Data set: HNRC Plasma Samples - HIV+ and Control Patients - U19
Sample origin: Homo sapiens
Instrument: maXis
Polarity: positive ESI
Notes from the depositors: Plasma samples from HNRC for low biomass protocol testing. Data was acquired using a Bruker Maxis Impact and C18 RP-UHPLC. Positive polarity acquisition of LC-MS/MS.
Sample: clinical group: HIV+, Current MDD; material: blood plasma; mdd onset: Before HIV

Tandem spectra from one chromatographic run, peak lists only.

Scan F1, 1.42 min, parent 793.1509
#mass/charge, abundance
137.0958, 4.59
154.1226, 15.83
172.1336, 100.00
173.1368, 11.99
644.0095, 3.52

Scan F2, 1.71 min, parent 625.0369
#mass/charge, abundance
393.9709, 2.41
455.9870, 2.06
475.9942, 2.39
477.9897, 4.52
540.0053, 11.72
558.0167, 3.53
622.0286, 100.00
623.0311, 19.47

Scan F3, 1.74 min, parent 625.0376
#mass/charge, abundance
393.9710, 2.30
455.9875, 2.20
475.9946, 2.68
477.9901, 4.82
540.0072, 12.06
558.0167, 4.01
622.0286, 100.00
623.0316, 19.76

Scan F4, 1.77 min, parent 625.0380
#mass/charge, abundance
393.9707, 2.50
455.9885, 2.22
475.9944, 2.49
477.9895, 4.55
540.0063, 12.30
558.0180, 3.99
622.0286, 100.00
623.0315, 19.45

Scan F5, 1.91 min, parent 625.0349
#mass/charge, abundance
393.9721, 2.71
455.9878, 2.35
475.9948, 2.73
477.9907, 5.02
540.0059, 12.57
558.0164, 3.90
622.0288, 100.00
623.0318, 19.84

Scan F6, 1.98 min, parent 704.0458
#mass/charge, abundance
84.0803, 6.46
414.8723, 4.77
602.0220, 16.92
644.0099, 100.00
645.0093, 10.75
646.0317, 5.20

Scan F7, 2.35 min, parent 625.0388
#mass/charge, abundance
393.9711, 2.73
455.9873, 2.27
475.9948, 2.49
477.9902, 5.00
540.0064, 11.88
558.0171, 3.84
622.0287, 100.00
623.0315, 19.27

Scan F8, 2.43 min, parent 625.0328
#mass/charge, abundance
393.9722, 2.61
455.9877, 2.31
475.9942, 2.80
477.9894, 4.90
540.0060, 12.59
558.0166, 3.92
622.0287, 100.00
623.0317, 19.89

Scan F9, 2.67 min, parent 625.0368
#mass/charge, abundance
393.9702, 2.48
455.9873, 2.60
475.9931, 2.33
477.9905, 4.65
540.0063, 12.56
558.0168, 4.31
622.0288, 100.00
623.0321, 19.24

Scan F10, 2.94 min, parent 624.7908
#mass/charge, abundance
393.9714, 2.49
455.9874, 2.36
475.9939, 2.39
477.9893, 4.67
540.0065, 11.66
558.0166, 3.94
622.0286, 100.00
623.0319, 17.94

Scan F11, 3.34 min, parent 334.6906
#mass/charge, abundance
86.0970, 20.48
110.0719, 100.00
197.1026, 13.51
225.1006, 24.62
234.1365, 9.65
248.1172, 9.63
251.1515, 10.51
260.1133, 20.97
278.1254, 14.15
296.1375, 25.44

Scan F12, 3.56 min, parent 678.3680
#mass/charge, abundance
173.1287, 100.00
174.1306, 10.78
175.1167, 11.19
201.1251, 31.74
258.1087, 12.78
258.1448, 16.85
327.1679, 13.31
622.0250, 12.31
642.3546, 26.90
643.3571, 16.14

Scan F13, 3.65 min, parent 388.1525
#mass/charge, abundance
148.0500, 50.54
148.0854, 11.94
176.0833, 100.00
177.0845, 5.90
276.1196, 5.34
324.6537, 15.17
388.1555, 46.53

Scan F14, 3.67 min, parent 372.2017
#mass/charge, abundance
70.0662, 11.11
86.0972, 10.39
133.0605, 10.48
155.0844, 9.14
173.0549, 6.13
187.1443, 100.00
188.1476, 9.18
215.1384, 43.16
216.1435, 8.33
344.1816, 8.24

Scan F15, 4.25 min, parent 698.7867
#mass/charge, abundance
120.0824, 94.24
121.0837, 11.36
177.0878, 100.00
178.0923, 10.86
207.1156, 13.75
240.1332, 12.62
244.0905, 11.05
298.1057, 10.80
497.1971, 12.43
622.0162, 10.80

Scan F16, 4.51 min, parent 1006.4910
#mass/charge, abundance
263.1405, 75.49
367.2336, 33.03
395.2290, 29.05
464.2135, 19.64
731.8433, 27.76
732.3385, 18.33
808.8768, 71.63
809.3801, 52.49
809.8789, 22.22
1006.4884, 100.00

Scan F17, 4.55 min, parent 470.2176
#mass/charge, abundance
128.9861, 12.12
141.0700, 100.00
142.0738, 12.12
145.9581, 4.65
166.0770, 6.40
167.0851, 39.65
168.0886, 6.17
296.0674, 5.05
452.2038, 7.40
453.2153, 5.61

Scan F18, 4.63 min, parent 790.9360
#mass/charge, abundance
86.0974, 18.86
129.1018, 31.08
159.1129, 100.00
187.1077, 48.34
201.1241, 14.49
234.1411, 14.64
299.1736, 31.49
300.1927, 20.46
339.2356, 14.36
685.4620, 13.17

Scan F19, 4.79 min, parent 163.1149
#mass/charge, abundance
115.0540, 27.42
124.0884, 28.64
139.0534, 19.56
152.0627, 100.00

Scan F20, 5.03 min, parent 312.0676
#mass/charge, abundance
74.9325, 7.16
152.0633, 7.21
165.0691, 11.59
166.0760, 4.70
167.0866, 100.00
168.0895, 6.78
228.0524, 5.69
266.9315, 4.37
273.0755, 4.87
298.0880, 11.76

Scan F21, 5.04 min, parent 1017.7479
#mass/charge, abundance
187.0867, 17.37
246.1241, 61.72
274.1185, 100.00
275.1223, 16.50
383.1811, 17.37
421.1844, 32.89
569.2322, 61.87
570.2363, 25.44
765.3484, 77.05
766.3546, 28.88

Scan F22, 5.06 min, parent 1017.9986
#mass/charge, abundance
211.1446, 13.48
246.1249, 56.88
274.1189, 100.00
275.1223, 19.81
277.1204, 16.61
421.1875, 22.11
569.2344, 63.13
570.2305, 15.64
765.3536, 49.29
766.3488, 23.55

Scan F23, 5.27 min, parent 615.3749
#mass/charge, abundance
215.1858, 9.20
241.1936, 10.92
253.1963, 11.07
349.2910, 9.12
367.3034, 16.81
385.3105, 100.00
386.3145, 34.77
387.3167, 8.76
403.3192, 23.13
558.0016, 9.20

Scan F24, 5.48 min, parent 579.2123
#mass/charge, abundance
151.0085, 5.96
167.0817, 6.67
349.2029, 6.03
385.1678, 31.20
403.1792, 100.00
404.1841, 17.94
405.1799, 8.01
406.1776, 5.82
421.1909, 39.92
422.1993, 6.67

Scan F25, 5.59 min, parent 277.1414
#mass/charge, abundance
84.9596, 3.45
129.0714, 3.72
131.0015, 2.74
149.0265, 2.56
173.0530, 8.69
183.0371, 3.87
201.0462, 100.00
202.0504, 11.29
219.0556, 44.80
220.0646, 2.83

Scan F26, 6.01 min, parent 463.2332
#mass/charge, abundance
113.0249, 9.83
141.0188, 31.10
163.0747, 19.30
191.1073, 100.00
205.1226, 59.52
206.1284, 9.57
217.1241, 28.42
231.1409, 15.50
245.1545, 15.82
287.1993, 24.08

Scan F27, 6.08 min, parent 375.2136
#mass/charge, abundance
209.1278, 58.30
262.2545, 45.95
275.1750, 22.34
292.2012, 49.51
293.1879, 47.80
302.1865, 100.00
303.1908, 25.88
305.2980, 24.04
357.1765, 30.44
375.2132, 27.32

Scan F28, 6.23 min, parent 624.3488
#mass/charge, abundance
255.2112, 3.71
393.9709, 2.89
455.9881, 2.43
475.9933, 2.77
477.9904, 5.10
540.0063, 13.09
558.0168, 4.20
622.0292, 100.00

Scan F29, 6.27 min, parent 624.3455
#mass/charge, abundance
393.9716, 2.67
455.9879, 2.44
475.9946, 3.06
477.9897, 4.93
540.0062, 11.63
558.0162, 3.45
622.0289, 100.00

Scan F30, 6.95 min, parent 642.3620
#mass/charge, abundance
122.0613, 8.80
140.0717, 10.48
152.0709, 13.55
188.0923, 28.15
220.0397, 10.39
339.2900, 100.00
340.2924, 25.54
540.3079, 13.26
558.3194, 34.08
559.3227, 9.23

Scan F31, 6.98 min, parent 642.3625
#mass/charge, abundance
122.0612, 13.73
140.0692, 9.55
152.0714, 7.75
188.0912, 28.37
206.1032, 12.68
339.2899, 100.00
340.2938, 26.44
540.3064, 9.68
558.3197, 35.72
559.3220, 12.47

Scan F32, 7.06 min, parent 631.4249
#mass/charge, abundance
317.1791, 39.99
318.1831, 6.39
335.1905, 100.00
336.1935, 17.64
337.1940, 3.06
353.2001, 76.86
354.2035, 17.35
355.2088, 2.75
371.2135, 3.62
595.4051, 3.21

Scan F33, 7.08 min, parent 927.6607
#mass/charge, abundance
317.1798, 32.91
335.1897, 100.00
336.1938, 19.41
353.2011, 90.58
354.2052, 17.53
371.2112, 16.53
595.4025, 50.88
596.4086, 19.84
613.4131, 25.88
631.4231, 26.10

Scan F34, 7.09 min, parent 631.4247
#mass/charge, abundance
317.1787, 40.70
318.1820, 6.53
335.1906, 100.00
336.1930, 18.88
337.1933, 4.09
337.2325, 2.31
353.2005, 77.05
354.2035, 13.90
355.1975, 2.58
595.4019, 2.14

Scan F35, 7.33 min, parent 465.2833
#mass/charge, abundance
121.1006, 7.18
147.1152, 7.37
287.2360, 10.10
292.3017, 100.00
293.3030, 17.47
303.2318, 7.88
310.3123, 35.38
390.2757, 11.05
446.3017, 13.85
465.2845, 76.61

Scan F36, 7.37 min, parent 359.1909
#mass/charge, abundance
110.9771, 5.37
151.0077, 5.40
191.0370, 6.67
209.0478, 7.79
227.0580, 4.76
247.0635, 5.28
341.1795, 100.00
342.1830, 18.44
343.1918, 11.71
359.1914, 40.77

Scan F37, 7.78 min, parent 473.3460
#mass/charge, abundance
91.0550, 4.01
145.1032, 5.07
166.0488, 20.95
184.0624, 7.18
473.3453, 100.00

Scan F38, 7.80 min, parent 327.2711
#mass/charge, abundance
77.0064, 55.71
81.0708, 22.58
117.0704, 26.69
151.0791, 23.45
186.2204, 100.00
327.2694, 38.40

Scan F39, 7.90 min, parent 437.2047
#mass/charge, abundance
80.9492, 3.63
91.0546, 3.81
98.9832, 5.93
124.9394, 4.47
155.0098, 17.75
165.1671, 3.81
437.2046, 100.00

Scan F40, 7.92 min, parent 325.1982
#mass/charge, abundance
80.9481, 18.76
81.0693, 18.98
97.0670, 19.82
141.0723, 17.70
184.2059, 20.90
186.2231, 100.00
209.0806, 21.96
286.9661, 16.42

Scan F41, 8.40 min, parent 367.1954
#mass/charge, abundance
179.0402, 4.46
191.0355, 3.95
215.0576, 4.78
227.0589, 5.41
231.0688, 5.37
237.0783, 4.86
249.0757, 6.48
267.0894, 6.20
313.2086, 4.35
367.1950, 100.00

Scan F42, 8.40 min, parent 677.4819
#mass/charge, abundance
231.1402, 8.26
313.2048, 10.97
331.2142, 11.19
350.2563, 61.43
350.7606, 24.48
351.2329, 16.63
353.2663, 50.20
367.1945, 8.72
387.2461, 7.01
677.4811, 100.00

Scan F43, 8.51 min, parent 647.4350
#mass/charge, abundance
343.1951, 100.00
344.1995, 30.96
345.2000, 4.14
345.2388, 6.54
349.2162, 4.66
361.2039, 39.40
362.2087, 10.47
367.1931, 5.94
385.2067, 3.48
645.4188, 5.16

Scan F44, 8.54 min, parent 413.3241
#mass/charge, abundance
119.0817, 3.41
223.0931, 5.70
319.1997, 10.86
337.2045, 7.14
338.2057, 5.02
413.3243, 100.00

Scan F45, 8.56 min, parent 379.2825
#mass/charge, abundance
98.9836, 5.64
154.1233, 15.81
187.1532, 6.06
204.1101, 5.78
319.1961, 18.59
336.1790, 6.27
337.2042, 34.25
339.2263, 8.78
355.2172, 5.36
379.2799, 100.00

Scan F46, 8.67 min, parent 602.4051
#mass/charge, abundance
166.1226, 32.67
248.1269, 8.07
250.1453, 8.95
262.1441, 100.00
263.1222, 7.79
263.1472, 10.24
319.1958, 16.20
325.2156, 14.04
337.2047, 19.59
600.3940, 19.93

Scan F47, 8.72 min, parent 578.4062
#mass/charge, abundance
154.1223, 15.33
166.1231, 38.35
206.1553, 8.03
246.1477, 6.40
250.1448, 15.95
262.1437, 100.00
263.1477, 16.64
280.1541, 11.08
298.1639, 6.21
560.3925, 3.80

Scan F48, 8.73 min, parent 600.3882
#mass/charge, abundance
166.1246, 10.56
248.1278, 22.50
262.1430, 18.23
564.3741, 3.16
598.3405, 3.36
600.3859, 100.00

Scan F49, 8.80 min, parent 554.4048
#mass/charge, abundance
154.1222, 35.03
166.1229, 26.66
196.1338, 100.00
220.1337, 26.10
239.2364, 13.18
250.1432, 11.40
262.1447, 49.80
280.1559, 10.25
298.1682, 12.04
551.6337, 10.96

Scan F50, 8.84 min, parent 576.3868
#mass/charge, abundance
166.1208, 19.80
250.1458, 6.54
262.1436, 34.91
280.1512, 6.54
298.1715, 7.32
302.1409, 10.65
320.1406, 5.36
397.2294, 9.08
573.4090, 5.49
576.3885, 100.00

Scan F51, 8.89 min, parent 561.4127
#mass/charge, abundance
165.0911, 2.16
209.0809, 1.11
337.2305, 3.06
339.2601, 3.67
543.3990, 2.48
558.3844, 1.68
559.1315, 9.14
559.3317, 1.32
559.4094, 11.88
561.4122, 100.00

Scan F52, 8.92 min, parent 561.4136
#mass/charge, abundance
165.0877, 2.28
166.1269, 2.06
262.1429, 3.27
281.1756, 2.32
339.2491, 4.40
559.1320, 100.00
559.4056, 5.13
561.4116, 32.98

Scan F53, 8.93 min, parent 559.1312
#mass/charge, abundance
223.0674, 4.54
225.0583, 6.96
281.1733, 4.21
285.0074, 3.68
287.0127, 5.23
299.0613, 3.84
301.0656, 5.25
357.0668, 8.81
358.0671, 3.72
559.1306, 100.00

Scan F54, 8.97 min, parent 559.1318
#mass/charge, abundance
166.1239, 9.74
227.0342, 7.17
262.1473, 30.27
281.1693, 19.27
287.0066, 6.01
339.2513, 28.86
357.0640, 11.87
543.4093, 7.17
557.3824, 13.85
559.1326, 100.00

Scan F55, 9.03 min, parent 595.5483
#mass/charge, abundance
123.1145, 7.03
131.0851, 6.35
279.2380, 7.03
331.2983, 6.56
391.1958, 10.94
465.2367, 6.62
577.5355, 20.95
578.5482, 7.64
592.4531, 8.25
595.5485, 100.00

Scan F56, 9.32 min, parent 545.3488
#mass/charge, abundance
80.9494, 4.45
237.1132, 5.12
265.0589, 3.73
265.1083, 100.00
266.1125, 10.65
283.1210, 7.37
543.3992, 8.90
545.3517, 12.99

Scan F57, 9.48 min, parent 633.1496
#mass/charge, abundance
223.0631, 7.57
225.0594, 4.86
285.0085, 5.02
299.0638, 3.49
300.0621, 4.61
355.0704, 4.57
356.0709, 5.53
357.0703, 14.78
361.0223, 3.35
633.1493, 100.00

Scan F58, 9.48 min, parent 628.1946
#mass/charge, abundance
223.0640, 58.20
225.0436, 20.23
281.0504, 16.82
285.0105, 31.76
299.0628, 37.62
355.0703, 100.00
356.0721, 35.01
357.0680, 22.89
359.0302, 20.15
371.1003, 25.02

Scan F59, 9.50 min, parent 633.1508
#mass/charge, abundance
223.0631, 7.42
285.0092, 4.44
287.0110, 4.86
299.0648, 5.86
301.0582, 5.71
355.0690, 9.28
356.0722, 6.73
357.0676, 12.79
373.0970, 4.16
633.1499, 100.00

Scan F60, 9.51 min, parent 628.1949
#mass/charge, abundance
223.0639, 53.61
225.0438, 15.14
281.0516, 13.26
285.0099, 36.33
299.0630, 46.19
355.0708, 100.00
356.0718, 30.71
357.0674, 23.63
359.0284, 23.12
371.1001, 17.43

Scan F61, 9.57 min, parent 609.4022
#mass/charge, abundance
165.0907, 100.00
167.0686, 21.94
223.0672, 15.17
285.0062, 9.75
355.0705, 34.99
356.0752, 13.22
430.3841, 7.19
431.3866, 17.55
433.3689, 19.62
434.3684, 7.80

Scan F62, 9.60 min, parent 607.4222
#mass/charge, abundance
165.0910, 100.00
166.0951, 13.26
167.0694, 3.39
355.0704, 4.15
430.3773, 8.43
431.3833, 4.64
432.3933, 2.95
604.4208, 12.98
605.4297, 7.43
605.4779, 4.90

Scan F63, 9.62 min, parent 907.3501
#mass/charge, abundance
119.0860, 1.05
184.8879, 1.04
493.2152, 0.69
515.2030, 0.89
650.2248, 0.82
651.3909, 1.32
768.2953, 1.05
886.3660, 1.31
904.3857, 0.79
907.3508, 100.00

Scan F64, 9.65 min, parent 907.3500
#mass/charge, abundance
515.1975, 4.97
907.3495, 100.00

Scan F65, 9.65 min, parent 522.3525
#mass/charge, abundance
95.0873, 4.99
184.8863, 5.87
265.1084, 100.00
266.1102, 27.91
283.1211, 8.60
459.4141, 3.91
522.3511, 9.44

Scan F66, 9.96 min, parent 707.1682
#mass/charge, abundance
223.0648, 4.55
225.0578, 3.67
285.0081, 3.64
299.0677, 4.13
301.0588, 4.51
356.0691, 4.63
357.0708, 10.94
361.0278, 4.29
371.1011, 3.52
707.1695, 100.00

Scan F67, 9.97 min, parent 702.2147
#mass/charge, abundance
223.0647, 39.01
285.0108, 23.61
299.0614, 40.99
341.0191, 18.19
355.0705, 100.00
356.0726, 23.97
357.0674, 28.52
359.0314, 32.40
371.1037, 23.91
429.0893, 26.27

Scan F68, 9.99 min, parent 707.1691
#mass/charge, abundance
223.0633, 3.55
299.0621, 3.77
300.0618, 3.74
355.0694, 7.66
356.0691, 6.13
357.0677, 11.13
360.0300, 3.94
361.0274, 5.16
431.0856, 3.57
707.1693, 100.00

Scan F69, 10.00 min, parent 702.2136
#mass/charge, abundance
223.0635, 40.14
225.0445, 16.19
285.0111, 28.98
299.0617, 57.32
355.0695, 100.00
356.0713, 35.38
357.0684, 22.84
359.0300, 42.16
371.1009, 32.25
429.0892, 25.54

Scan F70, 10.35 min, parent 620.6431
#mass/charge, abundance
331.9538, 11.08
393.9721, 18.03
413.9778, 12.49
415.9724, 12.30
455.9893, 18.36
475.9942, 20.36
477.9901, 34.06
540.0063, 100.00
541.0091, 12.50
558.0174, 32.25

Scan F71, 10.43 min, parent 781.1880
#mass/charge, abundance
223.0658, 6.25
299.0632, 10.75
355.0732, 14.94
356.0707, 11.94
357.0686, 13.53
359.0294, 5.40
361.0262, 7.20
371.1001, 5.68
372.1019, 5.34
781.1876, 100.00

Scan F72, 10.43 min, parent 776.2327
#mass/charge, abundance
223.0640, 34.20
281.0509, 16.37
285.0099, 19.85
299.0630, 30.47
355.0704, 100.00
356.0709, 32.62
357.0684, 18.05
359.0295, 34.08
371.1021, 31.91
429.0885, 26.90

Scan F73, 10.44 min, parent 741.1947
#mass/charge, abundance
149.0443, 38.28
167.0564, 27.69
225.0448, 36.30
239.0939, 29.71
281.0518, 40.82
299.0616, 100.00
300.0608, 26.56
344.9759, 23.51
359.0298, 57.71
415.0413, 28.71

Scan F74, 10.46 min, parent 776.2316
#mass/charge, abundance
223.0639, 38.77
281.0507, 19.21
285.0102, 28.76
299.0627, 48.95
355.0704, 100.00
356.0707, 33.35
357.0671, 21.13
359.0293, 38.43
371.1021, 31.52
429.0884, 24.24

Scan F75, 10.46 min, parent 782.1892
#mass/charge, abundance
299.0637, 4.66
301.0625, 5.22
355.0714, 5.82
356.0727, 5.45
357.0682, 15.48
358.0649, 7.50
361.0270, 5.10
362.0296, 3.89
373.0983, 5.93
782.1887, 100.00

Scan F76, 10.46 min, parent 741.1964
#mass/charge, abundance
149.0453, 18.09
167.0556, 23.69
225.0439, 18.29
239.0959, 28.30
281.0519, 35.62
299.0632, 100.00
300.0635, 24.55
355.0711, 22.31
359.0276, 53.86
415.0403, 35.03

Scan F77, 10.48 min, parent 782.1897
#mass/charge, abundance
223.0638, 5.25
301.0615, 8.58
355.0670, 7.59
357.0661, 11.20
358.0669, 7.07
361.0278, 5.28
362.0302, 5.98
372.1012, 5.41
373.0933, 7.78
782.1887, 100.00

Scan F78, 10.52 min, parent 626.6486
#mass/charge, abundance
190.9011, 8.89
351.9614, 5.76
355.0713, 4.91
414.9778, 4.94
540.0085, 8.00
541.0111, 18.96
542.0057, 8.20
623.0301, 100.00
624.0329, 90.77
625.0410, 10.21

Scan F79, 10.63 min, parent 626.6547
#mass/charge, abundance
190.9018, 7.78
299.0676, 6.02
477.9910, 6.55
541.0118, 25.29
542.0121, 8.47
559.0221, 6.75
560.0254, 5.82
623.0297, 99.66
624.0341, 100.00
625.0346, 11.12

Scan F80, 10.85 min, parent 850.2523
#mass/charge, abundance
223.0627, 19.35
285.0105, 15.62
299.0618, 32.40
355.0710, 100.00
356.0711, 34.64
357.0682, 17.72
359.0285, 30.93
371.1010, 37.70
372.1024, 18.48
429.0888, 27.42

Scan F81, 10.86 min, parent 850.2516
#mass/charge, abundance
223.0636, 18.76
285.0097, 13.39
299.0632, 29.57
355.0703, 100.00
356.0700, 33.42
357.0688, 18.23
359.0294, 29.69
371.1005, 31.23
372.1029, 11.99
429.0887, 25.83

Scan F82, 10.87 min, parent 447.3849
#mass/charge, abundance
107.0871, 8.70
135.0805, 29.10
136.0855, 7.33
151.0752, 8.96
163.0760, 27.25
165.0903, 100.00
181.0908, 10.44
225.0445, 9.75
429.3702, 18.55
447.3877, 8.22

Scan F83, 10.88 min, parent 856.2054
#mass/charge, abundance
299.0653, 21.37
355.0708, 44.95
356.0714, 58.32
357.0683, 76.26
358.0704, 23.92
361.0260, 24.56
371.1022, 20.85
373.0988, 25.21
431.0866, 21.22
856.2082, 100.00

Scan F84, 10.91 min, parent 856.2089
#mass/charge, abundance
343.0152, 26.27
355.0710, 45.84
356.0701, 44.07
357.0691, 92.60
358.0712, 43.22
359.0291, 27.15
361.0255, 28.19
373.0962, 27.32
431.0882, 24.24
856.2056, 100.00

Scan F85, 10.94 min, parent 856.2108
#mass/charge, abundance
223.0636, 15.42
299.0649, 28.88
300.0631, 32.01
355.0684, 39.17
356.0726, 33.67
357.0681, 51.69
358.0693, 33.51
361.0269, 20.26
432.0937, 16.22
856.2017, 100.00

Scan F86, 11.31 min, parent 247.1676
#mass/charge, abundance
80.9491, 8.03
83.0620, 4.10
107.0619, 14.73
124.0872, 100.00
125.0890, 5.68
135.9700, 5.55
148.0877, 19.18
149.0890, 5.25
165.1174, 6.45
189.1093, 3.46

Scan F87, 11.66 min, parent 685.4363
#mass/charge, abundance
685.4356, 100.00

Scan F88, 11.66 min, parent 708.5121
#mass/charge, abundance
439.2059, 14.81
495.2672, 78.08
496.2691, 35.38
551.3309, 89.11
552.3312, 34.13
607.3919, 100.00
608.3983, 35.18
663.4545, 69.73
664.4586, 34.89
665.4592, 16.31

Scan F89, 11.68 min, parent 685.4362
#mass/charge, abundance
685.4359, 100.00

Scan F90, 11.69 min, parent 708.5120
#mass/charge, abundance
439.2043, 15.03
495.2666, 78.12
496.2712, 24.66
551.3287, 93.65
552.3331, 34.79
607.3923, 100.00
608.3947, 39.33
663.4532, 62.11
664.4548, 36.35
665.4606, 9.48

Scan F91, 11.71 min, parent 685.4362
#mass/charge, abundance
685.4357, 100.00

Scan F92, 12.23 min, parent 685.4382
#mass/charge, abundance
80.9490, 3.49
123.0427, 4.48
158.9648, 5.30
175.0027, 3.66
175.0321, 7.48
181.0816, 4.23
216.9256, 3.66
226.9556, 3.82
243.9455, 3.41
685.4370, 100.00

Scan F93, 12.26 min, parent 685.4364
#mass/charge, abundance
158.9561, 3.37
175.0373, 6.09
205.0456, 3.33
216.9238, 7.37
217.0463, 2.87
223.0644, 3.14
226.9527, 7.15
685.4385, 100.00

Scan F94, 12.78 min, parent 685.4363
#mass/charge, abundance
64.9792, 7.62
123.0434, 6.18
158.9664, 11.38
162.0177, 4.32
162.0532, 5.67
162.9987, 5.85
176.0673, 4.04
184.9804, 4.92
226.9520, 16.58
685.4378, 100.00

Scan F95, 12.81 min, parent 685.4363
#mass/charge, abundance
117.9620, 3.94
132.9869, 6.67
156.9852, 4.21
158.9656, 13.28
181.0835, 3.99
216.9236, 10.56
226.9521, 15.82
237.1063, 5.58
243.9477, 4.85
685.4361, 100.00

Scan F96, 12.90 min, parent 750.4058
#mass/charge, abundance
90.9776, 5.32
158.9648, 7.82
226.9527, 6.59
276.9603, 4.12
693.3755, 3.59
709.3810, 100.00
710.3854, 40.21
711.3834, 54.35
712.3862, 20.52
713.3598, 2.96

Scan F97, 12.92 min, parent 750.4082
#mass/charge, abundance
158.9637, 6.22
184.9820, 4.21
189.0537, 3.44
218.9236, 5.36
226.9505, 20.58
709.3802, 100.00
710.3828, 39.94
711.3784, 45.95
712.3843, 16.04
713.3781, 4.30

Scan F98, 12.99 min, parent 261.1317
#mass/charge, abundance
124.0858, 5.34
132.9895, 7.77
245.1528, 5.91
261.1315, 100.00

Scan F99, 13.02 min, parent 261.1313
#mass/charge, abundance
132.9841, 5.68
147.0818, 7.10
161.0965, 5.62
189.0904, 5.49
259.1140, 7.17
261.1309, 100.00

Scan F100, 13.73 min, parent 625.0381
#mass/charge, abundance
393.9715, 2.46
455.9878, 2.38
475.9939, 2.48
477.9898, 4.90
540.0063, 11.76
558.0168, 3.56
622.0287, 100.00
623.0313, 19.18

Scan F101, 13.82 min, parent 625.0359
#mass/charge, abundance
393.9717, 2.77
455.9883, 2.31
475.9951, 2.78
477.9908, 4.61
540.0069, 12.48
558.0166, 4.18
622.0294, 100.00
623.0320, 20.64

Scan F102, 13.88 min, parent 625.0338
#mass/charge, abundance
393.9705, 2.79
455.9879, 2.50
475.9949, 2.48
477.9904, 4.52
540.0067, 12.60
558.0159, 4.15
622.0289, 100.00
623.0320, 19.68

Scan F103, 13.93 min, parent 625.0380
#mass/charge, abundance
393.9716, 2.78
455.9879, 2.19
475.9941, 2.82
477.9899, 4.99
540.0062, 11.54
558.0165, 3.99
622.0283, 100.00
623.0315, 19.35

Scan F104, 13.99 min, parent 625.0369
#mass/charge, abundance
393.9716, 2.67
455.9862, 2.49
475.9958, 3.19
477.9897, 4.47
540.0064, 12.39
558.0167, 3.88
622.0291, 100.00
623.0322, 19.82
